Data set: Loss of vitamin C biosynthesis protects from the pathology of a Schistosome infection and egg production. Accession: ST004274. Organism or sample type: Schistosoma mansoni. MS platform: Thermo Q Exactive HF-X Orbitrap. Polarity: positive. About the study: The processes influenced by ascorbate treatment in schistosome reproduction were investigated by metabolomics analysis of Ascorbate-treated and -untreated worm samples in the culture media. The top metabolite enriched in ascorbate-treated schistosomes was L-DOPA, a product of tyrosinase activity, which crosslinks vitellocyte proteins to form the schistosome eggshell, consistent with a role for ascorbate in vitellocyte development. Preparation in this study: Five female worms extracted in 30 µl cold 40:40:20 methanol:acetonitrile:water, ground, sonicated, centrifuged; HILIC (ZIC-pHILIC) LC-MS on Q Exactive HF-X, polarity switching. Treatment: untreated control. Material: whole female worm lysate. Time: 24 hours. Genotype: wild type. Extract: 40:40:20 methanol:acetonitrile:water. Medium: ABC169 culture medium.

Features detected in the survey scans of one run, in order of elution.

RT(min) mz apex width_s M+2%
3.82 94.929 1.4e5 19 -
3.82 103.094 1.2e5 16 -
3.82 279.092 1.1e5 33 -
3.84 118.063 2.1e6 6 -
3.84 118.092 8.5e5 10 -
3.84 101.071 2.7e5 11 -
3.84 172.152 1.3e5 9 -
3.86 118.078 8.6e5 9 -
3.86 165.113 2.2e5 8 -
3.86 199.180 2.1e5 21 -
3.88 235.201 1.2e6 15 -
3.88 208.990 1.2e5 32 -
3.88 75.100 1.1e5 14 -
3.90 325.320 2.3e5 39 -
3.90 835.601 2.0e5 25 -
3.90 402.356 1.7e5 23 -
3.90 100.112 1.6e5 39 -
3.92 243.133 1.6e5 8 -
3.92 213.123 1.6e5 15 -
3.92 117.074 1.3e5 17 -
3.92 128.106 1.1e5 6 -
3.94 100.075 1.5e5 14 -
3.94 87.100 9.4e4 5 -
3.96 186.185 7.2e5 11 -
3.96 194.119 2.8e5 11 -
3.96 187.126 2.7e5 13 -
3.96 229.154 2.6e5 11 -
3.96 115.086 1.9e5 41 -
3.96 837.617 1.9e5 9 -
3.96 117.102 1.7e5 7 -
3.96 241.203 1.4e5 5 -
3.96 372.099 1.2e5 6 -
3.96 812.605 1.0e5 10 -
3.98 172.094 4.1e5 7 -
3.98 117.734 1.4e5 24 -
3.98 195.122 1.1e5 22 -
4.00 72.081 1.9e5 5 -
4.00 127.086 1.7e5 7 -
4.00 346.330 1.3e5 14 -
4.00 112.050 9.9e4 9 -
